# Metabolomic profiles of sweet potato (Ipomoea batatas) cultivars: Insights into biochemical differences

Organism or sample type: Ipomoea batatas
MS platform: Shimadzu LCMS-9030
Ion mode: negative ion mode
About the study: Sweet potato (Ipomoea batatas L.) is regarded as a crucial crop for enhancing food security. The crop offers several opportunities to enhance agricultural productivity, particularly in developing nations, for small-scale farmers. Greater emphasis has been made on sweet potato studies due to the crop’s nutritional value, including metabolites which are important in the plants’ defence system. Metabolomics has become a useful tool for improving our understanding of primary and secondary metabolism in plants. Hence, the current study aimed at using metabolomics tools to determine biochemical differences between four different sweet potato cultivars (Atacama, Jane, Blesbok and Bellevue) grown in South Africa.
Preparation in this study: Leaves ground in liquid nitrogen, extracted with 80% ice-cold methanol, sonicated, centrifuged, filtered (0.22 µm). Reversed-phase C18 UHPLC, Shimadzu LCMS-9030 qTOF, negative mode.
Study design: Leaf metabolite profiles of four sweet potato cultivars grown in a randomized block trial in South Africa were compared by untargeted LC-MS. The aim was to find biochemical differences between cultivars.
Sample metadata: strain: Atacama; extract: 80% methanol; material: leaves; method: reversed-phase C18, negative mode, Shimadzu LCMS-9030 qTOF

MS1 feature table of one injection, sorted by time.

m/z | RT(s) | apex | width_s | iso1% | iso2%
561.0061 | 392 | 4.1e3 | 7 | - | -
277.1531 | 392 | 4.0e3 | 2 | - | -
627.3006 | 392 | 3.6e3 | 14 | - | -
562.9511 | 392 | 2.0e3 | 6 | 42 | -
556.7089 | 392 | 1.7e3 | 2 | 59 | -
555.1022 | 392 | 1.2e3 | 3 | - | -
562.8796 | 392 | 1.1e3 | 8 | - | -
603.3393 | 392 | 4.5e3 | 14 | 39 | -
560.9520 | 392 | 4.3e3 | 6 | 49 | -
561.0683 | 392 | 4.0e3 | 6 | - | -
560.5297 | 392 | 3.7e3 | 5 | 112 | -
561.1079 | 392 | 3.1e3 | 6 | 53 | 30
560.6685 | 392 | 2.2e3 | 6 | - | -
557.1326 | 392 | 2.0e3 | 3 | - | -
551.8950 | 392 | 1.9e3 | 2 | - | -
556.9941 | 392 | 1.4e3 | 4 | - | -
561.4266 | 392 | 1.4e3 | 3 | - | -
570.2833 | 392 | 1.2e3 | 5 | - | -
556.3419 | 392 | 1.2e3 | 2 | 112 | -
561.9760 | 392 | 2.6e3 | 8 | - | -
562.4628 | 392 | 2.1e3 | 7 | - | -
561.5172 | 392 | 1.9e3 | 6 | - | -
556.3987 | 392 | 1.3e3 | 4 | - | -
639.3152 | 392 | 1.2e3 | 6 | - | -
596.2311 | 393 | 3.7e3 | 15 | 47 | -
562.0066 | 393 | 2.4e3 | 7 | - | -
562.3941 | 393 | 2.0e3 | 7 | - | -
561.4827 | 393 | 2.0e3 | 7 | - | -
558.3045 | 393 | 1.7e3 | 5 | - | -
555.2347 | 393 | 1.7e3 | 3 | - | -
595.2320 | 393 | 1.6e3 | 4 | - | -
557.2292 | 393 | 1.2e3 | 3 | 53 | -
555.7852 | 393 | 1.2e3 | 3 | - | -
558.5476 | 393 | 1.2e3 | 2 | - | -
563.9765 | 393 | 1.1e3 | 7 | - | -
561.2261 | 393 | 1.9e3 | 6 | - | -
557.1618 | 393 | 1.6e3 | 1 | - | -
562.9117 | 393 | 1.6e3 | 7 | - | -
561.7806 | 393 | 1.5e3 | 5 | 110 | -
556.7529 | 393 | 1.5e3 | 2 | - | -
551.3550 | 393 | 1.2e3 | 4 | - | -
406.2607 | 393 | 2.6e3 | 5 | - | -
559.0805 | 393 | 2.2e3 | 1 | - | -
561.5517 | 393 | 1.9e3 | 7 | - | -
555.5266 | 393 | 1.9e3 | 2 | - | -
555.2920 | 393 | 1.5e3 | 4 | - | -
556.6487 | 393 | 1.4e3 | 4 | - | -
724.0012 | 393 | 1.3e3 | 1 | - | -
560.8703 | 394 | 3.3e3 | 8 | 57 | -
556.5274 | 394 | 1.3e3 | 2 | - | -
562.5812 | 394 | 1.1e3 | 8 | - | -
988.5790 | 394 | 2.2e3 | 4 | 64 | -
556.7227 | 394 | 1.4e3 | 1 | - | -
724.4670 | 394 | 1.2e3 | 3 | - | -
773.3741 | 395 | 4.1e3 | 5 | - | -
773.1788 | 395 | 3.2e3 | 6 | - | -
777.3008 | 395 | 2.8e3 | 6 | 49 | 70
561.4271 | 395 | 1.2e3 | 2 | - | -
727.3935 | 395 | 1.2e3 | 6 | - | -
397.1359 | 395 | 3.8e3 | 6 | 22 | -
277.1559 | 395 | 3.0e3 | 2 | - | -
737.2253 | 395 | 2.6e3 | 6 | 57 | -
823.4349 | 395 | 2.5e3 | 6 | 44 | -
740.3730 | 395 | 2.3e3 | 5 | 41 | -
542.2508 | 395 | 1.8e3 | 6 | 41 | -
415.1465 | 395 | 1.6e3 | 6 | - | -
663.2462 | 395 | 1.2e3 | 3 | - | -
564.3230 | 395 | 4.2e3 | 9 | 32 | -
443.1421 | 395 | 1.5e3 | 5 | - | -
725.2100 | 395 | 1.5e3 | 3 | - | -
775.3550 | 395 | 2.3e3 | 6 | - | -
781.3396 | 395 | 2.1e3 | 6 | - | -
774.3781 | 395 | 1.8e3 | 5 | - | -
793.3758 | 395 | 1.6e3 | 5 | - | -
560.3888 | 395 | 1.5e3 | 2 | - | -
562.5463 | 395 | 1.4e3 | 2 | - | -
723.9447 | 395 | 1.1e3 | 1 | - | -
649.2649 | 396 | 1.8e3 | 8 | - | -
759.3590 | 396 | 1.5e3 | 5 | - | -
634.2468 | 396 | 4.3e3 | 8 | 38 | 21
774.1804 | 396 | 2.2e3 | 6 | 78 | -
364.2497 | 396 | 1.2e3 | 6 | - | -
574.1883 | 396 | 1.1e3 | 5 | - | -
724.9847 | 396 | 1.5e3 | 2 | 62 | -
859.3567 | 396 | 1.2e3 | 5 | - | -
297.2437 | 396 | 3.3e3 | 7 | 23 | -
648.2624 | 397 | 4.3e3 | 9 | - | -
630.3035 | 397 | 3.1e3 | 8 | 43 | -
535.3132 | 397 | 3.3e3 | 5 | - | -
559.2220 | 397 | 1.9e3 | 2 | - | -
560.4755 | 398 | 1.7e3 | 6 | - | -
556.9088 | 398 | 1.3e3 | 2 | - | -
812.5635 | 398 | 1.2e3 | 7 | - | -
559.1061 | 398 | 1.5e3 | 3 | - | -
628.3031 | 398 | 1.4e3 | 14 | - | -
131.9441 | 398 | 1.8e3 | 15 | - | -
557.2930 | 398 | 1.5e3 | 2 | - | -
559.0657 | 398 | 1.2e3 | 2 | - | -
277.1514 | 399 | 3.0e3 | 4 | - | -
811.5586 | 399 | 2.1e3 | 6 | - | -
